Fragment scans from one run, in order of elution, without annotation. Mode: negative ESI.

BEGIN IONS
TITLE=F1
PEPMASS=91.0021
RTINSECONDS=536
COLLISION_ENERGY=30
50.058 838
75.948 999
END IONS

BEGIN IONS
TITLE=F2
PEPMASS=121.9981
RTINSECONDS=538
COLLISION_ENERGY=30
61.987 108
65.997 56
66.033 74
94.028 999
95.012 156
95.031 34
121.998 29
END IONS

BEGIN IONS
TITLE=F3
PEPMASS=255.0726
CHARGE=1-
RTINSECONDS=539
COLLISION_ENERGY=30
67.970 571
74.035 495
237.871 999
END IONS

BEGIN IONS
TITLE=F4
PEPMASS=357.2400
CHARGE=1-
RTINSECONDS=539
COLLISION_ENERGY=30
86.059 54
112.039 143
130.050 999
131.053 22
END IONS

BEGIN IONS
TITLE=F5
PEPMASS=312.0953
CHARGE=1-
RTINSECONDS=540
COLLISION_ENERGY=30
134.046 999
241.134 74
253.762 41
269.130 160
285.125 267
END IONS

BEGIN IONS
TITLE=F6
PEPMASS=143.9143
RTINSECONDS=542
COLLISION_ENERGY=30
74.023 35
83.049 30
99.924 999
100.038 29
100.075 66
100.924 127
101.059 39
101.922 30
102.055 32
115.919 72
143.914 182
END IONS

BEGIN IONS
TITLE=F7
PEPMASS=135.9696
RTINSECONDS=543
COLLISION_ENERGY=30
65.997 30
80.963 85
92.024 999
92.049 121
93.033 984
93.044 133
94.028 65
99.924 79
105.959 22
108.044 67
109.003 259
135.970 968
END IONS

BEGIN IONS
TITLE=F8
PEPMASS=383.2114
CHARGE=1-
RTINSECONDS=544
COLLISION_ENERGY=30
52.984 8
61.987 11
94.979 50
242.164 9
255.747 10
301.313 9
316.211 11
325.022 11
333.811 11
383.212 999
END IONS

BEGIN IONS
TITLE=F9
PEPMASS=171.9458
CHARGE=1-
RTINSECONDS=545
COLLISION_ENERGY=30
59.012 42
74.023 120
93.033 44
99.924 360
111.080 191
115.919 999
116.919 54
127.075 46
127.111 58
127.955 36
130.086 312
154.946 746
155.034 38
171.946 878
END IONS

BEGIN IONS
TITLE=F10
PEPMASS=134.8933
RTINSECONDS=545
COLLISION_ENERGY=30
92.024 270
99.924 15
107.035 18
134.893 999
END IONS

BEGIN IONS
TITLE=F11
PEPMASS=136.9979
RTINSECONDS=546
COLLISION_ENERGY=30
80.963 35
92.049 53
93.033 999
93.044 167
94.028 70
94.036 39
99.924 37
108.044 22
109.003 302
END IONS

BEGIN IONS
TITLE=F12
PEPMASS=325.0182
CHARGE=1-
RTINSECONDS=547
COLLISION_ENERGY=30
57.955 556
62.332 570
81.432 651
89.354 758
154.946 999
END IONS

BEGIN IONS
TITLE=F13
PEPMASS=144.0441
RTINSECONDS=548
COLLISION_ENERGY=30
57.033 31
74.023 43
83.049 36
99.924 999
100.075 59
100.924 132
101.060 56
101.923 35
102.054 32
115.919 82
144.044 453
END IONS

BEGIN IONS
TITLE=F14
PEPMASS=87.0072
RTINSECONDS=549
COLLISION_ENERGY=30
59.012 114
87.007 999
END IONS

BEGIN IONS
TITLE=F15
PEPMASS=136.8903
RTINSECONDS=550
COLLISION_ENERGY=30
65.997 14
80.963 17
92.049 22
93.033 389
93.044 76
94.028 21
99.924 17
108.044 16
109.003 109
136.891 999
END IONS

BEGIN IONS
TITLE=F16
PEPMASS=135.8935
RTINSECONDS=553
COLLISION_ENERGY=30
65.013 65
80.964 23
92.024 917
92.049 94
93.027 99
93.033 382
93.044 93
99.924 116
105.959 19
108.044 61
109.003 147
135.893 999
END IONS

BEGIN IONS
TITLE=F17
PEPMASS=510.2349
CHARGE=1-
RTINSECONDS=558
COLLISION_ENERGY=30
52.010 480
64.854 460
92.673 999
153.163 540
END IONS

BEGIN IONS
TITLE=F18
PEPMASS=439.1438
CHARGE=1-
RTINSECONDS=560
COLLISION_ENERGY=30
61.986 24
78.984 81
136.990 97
227.107 999
228.111 115
301.144 196
439.144 451
END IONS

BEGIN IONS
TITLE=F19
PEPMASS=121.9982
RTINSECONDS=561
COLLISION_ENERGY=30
61.987 117
65.997 99
66.033 40
76.968 21
94.028 999
94.979 73
95.012 168
121.999 31
END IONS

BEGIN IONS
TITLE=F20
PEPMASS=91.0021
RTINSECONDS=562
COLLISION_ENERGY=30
90.026 909
90.932 999
91.027 853
END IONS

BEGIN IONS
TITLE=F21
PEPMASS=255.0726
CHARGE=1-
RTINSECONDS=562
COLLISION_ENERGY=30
105.014 560
151.836 469
161.068 624
209.066 892
219.844 860
237.870 999
END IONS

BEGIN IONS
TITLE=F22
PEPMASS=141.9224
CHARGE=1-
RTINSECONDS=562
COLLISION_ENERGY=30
99.924 999
100.924 66
109.933 79
141.923 114
END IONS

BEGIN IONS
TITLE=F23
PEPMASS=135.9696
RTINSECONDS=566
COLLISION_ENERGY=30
65.013 27
65.997 22
80.964 82
92.024 749
92.049 136
93.033 780
93.044 152
94.028 27
99.924 95
100.924 19
108.044 67
109.003 274
135.970 999
END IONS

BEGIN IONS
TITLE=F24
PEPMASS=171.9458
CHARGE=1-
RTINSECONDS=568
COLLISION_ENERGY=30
74.023 149
93.033 43
99.924 327
111.080 150
115.919 954
116.919 64
127.075 146
128.107 51
130.086 344
134.863 67
136.861 169
144.044 58
154.946 999
171.946 777
END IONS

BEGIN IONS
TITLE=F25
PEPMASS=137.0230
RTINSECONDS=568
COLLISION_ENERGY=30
65.997 47
92.049 48
93.033 999
93.044 157
94.028 100
94.036 41
95.023 45
99.924 42
108.044 20
109.003 312
137.023 456
END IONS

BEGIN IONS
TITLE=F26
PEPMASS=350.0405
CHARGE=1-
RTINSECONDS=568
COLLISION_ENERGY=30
61.987 999
116.927 49
191.068 42
END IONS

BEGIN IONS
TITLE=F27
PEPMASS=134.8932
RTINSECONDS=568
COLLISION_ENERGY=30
92.024 202
99.924 12
107.035 9
134.893 999
END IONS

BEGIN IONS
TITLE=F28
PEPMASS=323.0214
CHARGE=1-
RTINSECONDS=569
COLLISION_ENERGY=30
78.066 477
83.089 442
154.946 999
157.136 529
END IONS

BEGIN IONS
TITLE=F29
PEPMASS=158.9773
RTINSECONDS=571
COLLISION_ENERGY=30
59.012 41
74.023 50
97.064 68
102.987 243
113.095 22
114.091 70
115.075 44
116.049 22
130.982 999
131.983 63
158.977 65
END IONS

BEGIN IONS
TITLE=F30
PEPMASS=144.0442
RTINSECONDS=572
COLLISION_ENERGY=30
57.033 40
74.023 45
83.048 42
99.924 999
100.075 56
100.924 126
101.059 68
101.923 104
101.929 20
102.054 47
115.919 94
127.038 32
144.044 528
END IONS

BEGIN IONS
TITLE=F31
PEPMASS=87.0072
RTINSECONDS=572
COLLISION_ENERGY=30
59.012 74
72.992 22
87.007 999
END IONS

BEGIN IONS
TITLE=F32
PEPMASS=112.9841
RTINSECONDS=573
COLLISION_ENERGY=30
57.033 27
68.994 999
69.033 48
70.028 20
85.003 51
85.028 75
112.984 61
END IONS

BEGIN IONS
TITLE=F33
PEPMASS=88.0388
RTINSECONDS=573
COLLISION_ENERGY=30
59.012 153
71.012 92
88.039 999
END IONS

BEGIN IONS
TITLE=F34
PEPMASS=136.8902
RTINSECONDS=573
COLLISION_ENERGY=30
65.997 15
80.963 16
92.049 21
93.033 338
93.044 56
94.028 26
99.924 11
108.044 14
109.003 113
136.890 999
END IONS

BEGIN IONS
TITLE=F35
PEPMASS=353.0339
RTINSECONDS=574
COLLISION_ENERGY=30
61.987 113
273.053 24
273.077 999
274.080 92
353.034 21
END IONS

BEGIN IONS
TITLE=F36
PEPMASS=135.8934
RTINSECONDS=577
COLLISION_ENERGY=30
65.013 17
65.997 20
80.963 34
92.024 828
92.049 76
93.027 66
93.033 373
99.924 113
103.864 19
105.958 24
108.044 75
109.003 185
135.893 999
END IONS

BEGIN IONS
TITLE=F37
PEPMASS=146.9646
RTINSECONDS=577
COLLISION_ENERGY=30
55.017 32
57.033 38
57.974 37
59.012 136
61.987 999
71.012 40
75.007 40
85.028 51
90.932 43
99.007 30
102.947 32
118.965 58
120.065 82
129.018 58
END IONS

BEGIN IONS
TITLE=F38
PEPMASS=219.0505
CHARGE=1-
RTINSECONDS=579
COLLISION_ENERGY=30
88.039 999
112.984 276
130.909 145
146.081 624
154.946 342
172.956 357
194.826 137
END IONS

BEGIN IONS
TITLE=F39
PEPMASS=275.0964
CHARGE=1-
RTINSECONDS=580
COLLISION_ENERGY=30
80.963 63
89.023 94
93.929 11
98.050 12
116.927 70
117.927 13
118.925 18
171.826 12
189.994 28
226.137 12
275.097 999
END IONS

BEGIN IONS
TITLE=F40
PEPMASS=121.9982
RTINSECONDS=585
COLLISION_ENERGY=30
61.987 155
65.997 52
66.033 57
94.028 999
94.979 56
95.012 118
95.032 26
121.999 49
END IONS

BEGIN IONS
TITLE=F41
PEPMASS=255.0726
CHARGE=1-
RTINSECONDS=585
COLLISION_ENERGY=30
86.011 136
94.979 192
104.940 153
209.066 255
210.157 999
219.845 250
237.869 343
245.176 157
END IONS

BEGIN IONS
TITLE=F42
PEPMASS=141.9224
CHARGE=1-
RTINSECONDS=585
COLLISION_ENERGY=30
99.924 999
100.924 79
109.932 73
141.923 119
END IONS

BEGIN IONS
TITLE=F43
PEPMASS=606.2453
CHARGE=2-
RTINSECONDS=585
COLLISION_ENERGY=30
85.028 327
95.012 155
113.023 852
139.038 247
159.101 268
281.140 157
416.161 86
655.244 271
671.275 310
833.325 999
834.333 422
931.356 376
932.350 186
1009.399 161
END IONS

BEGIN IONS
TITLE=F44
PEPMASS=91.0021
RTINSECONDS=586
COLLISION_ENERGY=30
59.076 999
END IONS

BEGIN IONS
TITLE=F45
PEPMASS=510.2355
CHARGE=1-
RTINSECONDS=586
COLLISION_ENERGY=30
60.602 700
64.269 759
92.928 797
206.951 993
502.306 999
END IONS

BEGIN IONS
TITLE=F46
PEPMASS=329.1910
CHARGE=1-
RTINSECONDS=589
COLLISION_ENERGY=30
61.987 999
63.896 505
79.924 501
186.214 709
229.144 835
END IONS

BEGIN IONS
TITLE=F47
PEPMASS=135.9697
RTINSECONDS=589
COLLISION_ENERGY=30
65.013 47
65.997 46
80.964 81
92.024 719
92.049 114
93.027 90
93.033 715
93.044 132
94.028 22
99.924 108
105.959 28
108.044 81
109.003 229
135.970 999
END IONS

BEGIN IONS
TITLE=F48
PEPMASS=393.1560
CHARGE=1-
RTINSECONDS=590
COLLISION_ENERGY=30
61.986 999
69.092 216
145.986 191
347.012 425
END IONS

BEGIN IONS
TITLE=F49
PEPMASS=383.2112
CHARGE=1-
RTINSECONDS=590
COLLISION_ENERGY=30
81.067 7
83.055 7
94.979 41
99.064 8
142.875 8
153.986 7
241.294 7
333.211 9
334.018 7
383.211 999
END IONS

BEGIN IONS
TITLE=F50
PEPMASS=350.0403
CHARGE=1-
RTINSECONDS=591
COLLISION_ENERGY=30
61.987 999
191.068 30
END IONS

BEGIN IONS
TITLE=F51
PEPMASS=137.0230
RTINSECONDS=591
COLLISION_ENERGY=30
65.997 58
66.033 31
92.049 45
93.033 999
93.044 163
94.028 89
94.036 42
99.924 49
108.044 35
109.003 346
137.023 436
END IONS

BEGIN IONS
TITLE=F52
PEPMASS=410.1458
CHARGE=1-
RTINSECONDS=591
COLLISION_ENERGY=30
61.987 999
165.987 20
195.952 20
221.102 25
289.196 27
402.980 24
END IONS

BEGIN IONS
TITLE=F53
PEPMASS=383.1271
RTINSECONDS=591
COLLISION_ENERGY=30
94.979 999
END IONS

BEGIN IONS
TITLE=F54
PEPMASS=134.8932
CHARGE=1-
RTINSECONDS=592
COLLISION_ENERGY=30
92.024 145
99.924 13
107.035 8
134.893 999
END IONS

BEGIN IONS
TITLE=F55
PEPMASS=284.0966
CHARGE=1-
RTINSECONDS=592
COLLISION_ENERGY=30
60.991 144
61.987 37
63.068 31
63.961 476
64.968 161
141.000 945
148.949 79
164.074 401
165.989 139
198.059 812
240.106 296
258.115 43
270.054 999
284.096 486
END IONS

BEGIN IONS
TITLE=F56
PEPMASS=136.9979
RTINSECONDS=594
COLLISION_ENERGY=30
65.997 53
66.033 42
80.963 48
92.049 40
93.033 999
93.044 213
94.028 93
99.924 49
108.044 44
109.003 365
END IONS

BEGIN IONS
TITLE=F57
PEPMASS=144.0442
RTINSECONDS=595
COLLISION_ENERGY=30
57.033 32
71.012 16
74.023 38
83.049 41
99.924 712
100.039 32
100.075 77
100.924 140
101.059 64
101.923 111
102.054 29
115.919 95
127.039 29
144.044 999
END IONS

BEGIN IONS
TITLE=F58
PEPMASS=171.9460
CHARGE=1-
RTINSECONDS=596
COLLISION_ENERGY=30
74.023 151
93.033 61
99.924 282
111.080 179
115.919 762
116.919 47
127.075 66
128.070 49
130.086 337
134.864 72
136.861 58
144.044 64
154.946 999
171.946 662
END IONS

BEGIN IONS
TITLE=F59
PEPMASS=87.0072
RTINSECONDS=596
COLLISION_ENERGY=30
59.012 56
72.903 26
87.007 999
END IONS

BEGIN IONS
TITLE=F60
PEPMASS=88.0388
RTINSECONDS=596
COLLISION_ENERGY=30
59.012 127
60.991 13
63.032 10
71.012 123
88.039 999
END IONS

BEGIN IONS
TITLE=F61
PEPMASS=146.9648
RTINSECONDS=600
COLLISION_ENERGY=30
55.017 49
57.033 45
57.974 39
59.012 204
61.987 999
70.028 32
71.012 49
75.007 47
85.028 55
90.932 38
118.028 44
118.965 54
120.065 107
129.018 74
END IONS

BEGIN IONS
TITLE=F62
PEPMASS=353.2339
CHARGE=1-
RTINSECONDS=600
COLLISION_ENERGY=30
61.987 328
165.127 101
171.102 101
191.142 48
193.123 110
209.118 182
247.207 172
273.226 49
291.197 314
308.998 51
309.208 960
310.211 70
335.221 64
353.234 999
END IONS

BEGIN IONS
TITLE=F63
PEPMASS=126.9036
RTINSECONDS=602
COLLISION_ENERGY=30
53.002 28
72.008 14
82.028 74
83.048 67
84.044 21
85.028 25
98.023 50
99.923 12
119.134 14
126.904 999
END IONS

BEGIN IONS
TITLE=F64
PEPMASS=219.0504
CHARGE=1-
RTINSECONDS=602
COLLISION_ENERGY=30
88.039 999
109.902 102
112.984 209
126.059 96
146.081 443
154.946 431
172.957 523
END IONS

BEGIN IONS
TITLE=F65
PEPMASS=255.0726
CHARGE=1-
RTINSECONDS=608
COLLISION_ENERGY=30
56.087 166
67.941 192
72.916 179
94.979 338
108.011 224
209.066 999
237.870 390
END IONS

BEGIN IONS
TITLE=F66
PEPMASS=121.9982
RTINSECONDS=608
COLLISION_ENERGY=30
61.987 133
65.997 95
66.033 68
79.029 24
94.028 999
94.979 94
95.012 166
121.998 62
END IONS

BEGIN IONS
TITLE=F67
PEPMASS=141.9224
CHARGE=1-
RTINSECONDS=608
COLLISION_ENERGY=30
99.924 999
100.924 82
109.932 68
141.922 115
END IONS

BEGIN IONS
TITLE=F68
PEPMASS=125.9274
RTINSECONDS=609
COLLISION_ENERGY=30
53.002 171
55.017 54
65.997 31
79.013 28
81.033 62
82.028 41
97.047 36
98.023 322
125.928 999
END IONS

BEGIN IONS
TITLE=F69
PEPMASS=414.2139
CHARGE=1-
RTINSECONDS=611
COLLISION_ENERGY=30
61.987 999
126.904 27
END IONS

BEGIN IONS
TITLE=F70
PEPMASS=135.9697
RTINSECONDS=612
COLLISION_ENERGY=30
65.013 42
65.997 42
79.956 14
80.964 84
92.024 659
92.049 68
93.033 645
93.044 96
94.028 17
99.924 86
105.959 26
108.044 83
109.003 219
135.970 999
END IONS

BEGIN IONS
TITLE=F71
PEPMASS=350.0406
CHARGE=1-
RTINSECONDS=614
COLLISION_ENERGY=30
61.987 999
116.927 26
189.127 38
271.207 116
315.196 23
END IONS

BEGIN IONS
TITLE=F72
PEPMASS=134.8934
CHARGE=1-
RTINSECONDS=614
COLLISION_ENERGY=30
92.024 127
99.925 12
107.035 6
134.893 999
END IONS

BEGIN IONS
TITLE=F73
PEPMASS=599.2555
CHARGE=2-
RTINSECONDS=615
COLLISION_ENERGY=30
85.028 349
101.023 240
113.023 893
205.160 197
480.220 506
480.722 288
489.226 270
590.250 999
590.752 693
799.399 543
800.402 246
961.450 405
979.458 476
980.461 202
END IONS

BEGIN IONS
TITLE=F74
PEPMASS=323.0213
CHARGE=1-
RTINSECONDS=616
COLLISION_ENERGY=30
86.989 48
96.031 42
125.831 43
154.946 999
172.957 201
287.044 306
END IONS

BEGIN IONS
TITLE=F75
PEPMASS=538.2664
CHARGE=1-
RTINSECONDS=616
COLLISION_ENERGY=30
91.002 297
188.996 181
199.146 183
217.978 180
227.107 999
248.805 165
292.916 195
301.144 303
END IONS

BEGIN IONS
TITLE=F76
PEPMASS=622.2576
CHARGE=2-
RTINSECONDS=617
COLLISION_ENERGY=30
101.023 188
113.023 573
480.221 646
480.721 281
489.225 357
489.729 163
590.249 999
590.752 721
799.394 283
961.450 377
979.462 356
980.460 219
1199.517 696
1200.519 433
END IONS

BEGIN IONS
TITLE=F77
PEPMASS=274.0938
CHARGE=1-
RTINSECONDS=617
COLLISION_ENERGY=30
54.084 29
71.012 44
80.963 214
87.007 46
89.023 999
116.927 188
117.927 72
175.090 40
177.903 68
274.093 826
END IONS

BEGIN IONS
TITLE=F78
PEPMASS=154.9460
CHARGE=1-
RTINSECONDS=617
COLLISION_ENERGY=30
55.975 29
58.028 48
81.950 33
84.044 38
85.002 53
96.007 168
111.019 335
111.043 59
111.079 37
112.038 52
114.054 193
115.919 142
124.039 153
154.946 999
END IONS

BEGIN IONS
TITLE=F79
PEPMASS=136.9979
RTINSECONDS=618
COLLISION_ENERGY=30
65.997 44
80.963 46
92.049 42
93.033 999
93.044 198
94.028 80
95.023 22
99.924 57
108.020 189
109.003 369
END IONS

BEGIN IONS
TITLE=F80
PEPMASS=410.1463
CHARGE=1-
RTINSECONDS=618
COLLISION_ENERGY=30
61.987 999
END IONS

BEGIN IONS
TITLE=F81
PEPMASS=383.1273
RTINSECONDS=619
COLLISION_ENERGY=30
62.075 176
94.979 999
109.987 206
135.913 231
145.926 210
157.125 290
169.190 236
305.960 225
381.042 228
END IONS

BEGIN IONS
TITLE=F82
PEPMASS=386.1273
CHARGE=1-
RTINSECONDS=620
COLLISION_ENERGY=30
52.952 53
56.917 57
61.987 84
106.899 68
116.927 999
261.913 67
322.305 70
339.922 252
357.933 121
END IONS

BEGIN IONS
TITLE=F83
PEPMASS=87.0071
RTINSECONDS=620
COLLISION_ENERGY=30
59.012 106
80.986 22
87.007 999
END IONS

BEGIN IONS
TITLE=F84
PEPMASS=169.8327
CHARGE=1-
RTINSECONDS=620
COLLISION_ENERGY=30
98.023 74
102.955 21
125.096 25
126.000 88
127.075 31
128.034 67
132.866 339
134.864 999
169.833 394
END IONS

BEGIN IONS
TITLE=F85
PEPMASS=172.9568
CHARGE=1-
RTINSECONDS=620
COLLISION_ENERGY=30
59.012 31
74.023 21
93.033 85
99.924 40
111.044 40
111.080 214
115.919 137
127.111 42
128.070 30
130.086 78
136.862 173
154.946 999
155.946 106
172.957 281
END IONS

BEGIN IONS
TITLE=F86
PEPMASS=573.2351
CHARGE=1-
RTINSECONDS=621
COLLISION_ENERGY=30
61.987 31
93.033 124
145.100 25
211.074 33
259.219 28
305.119 503
316.315 21
379.156 999
380.159 138
398.443 26
453.192 264
END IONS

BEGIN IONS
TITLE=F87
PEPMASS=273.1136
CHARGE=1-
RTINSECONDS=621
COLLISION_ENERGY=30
59.012 24
80.021 24
89.023 334
93.033 999
116.927 735
117.927 53
165.803 27
199.076 465
END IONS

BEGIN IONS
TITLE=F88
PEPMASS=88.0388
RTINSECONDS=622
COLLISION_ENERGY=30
59.012 117
71.012 102
72.991 10
88.039 999
END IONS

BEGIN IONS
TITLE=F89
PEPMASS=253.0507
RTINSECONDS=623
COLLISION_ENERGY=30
252.996 6
253.051 999
END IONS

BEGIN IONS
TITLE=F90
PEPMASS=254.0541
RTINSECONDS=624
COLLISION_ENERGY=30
253.051 999
254.054 297
END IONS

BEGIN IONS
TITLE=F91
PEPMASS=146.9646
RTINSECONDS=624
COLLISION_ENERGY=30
55.017 40
57.033 38
57.974 37
59.012 156
61.987 999
72.991 36
75.007 42
85.028 45
86.023 32
90.932 31
118.028 34
118.965 65
120.065 106
129.018 49
END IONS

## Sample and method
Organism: Mus musculus
MS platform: Thermo Q Exactive Orbitrap
Study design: Mice underwent unilateral renal ischemia-reperfusion (UIR) or sham surgery, then received FG4592 or vehicle daily for 18 days. Kidney metabolomes at day 21 were compared to study the AKI to CKD transition and the effect of FG4592.
Method: negative mode
Strain: C57BL/6
Treatment: unilateral ischemia-reperfusion (UIR)
Time: day 21 after surgery
Material: kidney
Project: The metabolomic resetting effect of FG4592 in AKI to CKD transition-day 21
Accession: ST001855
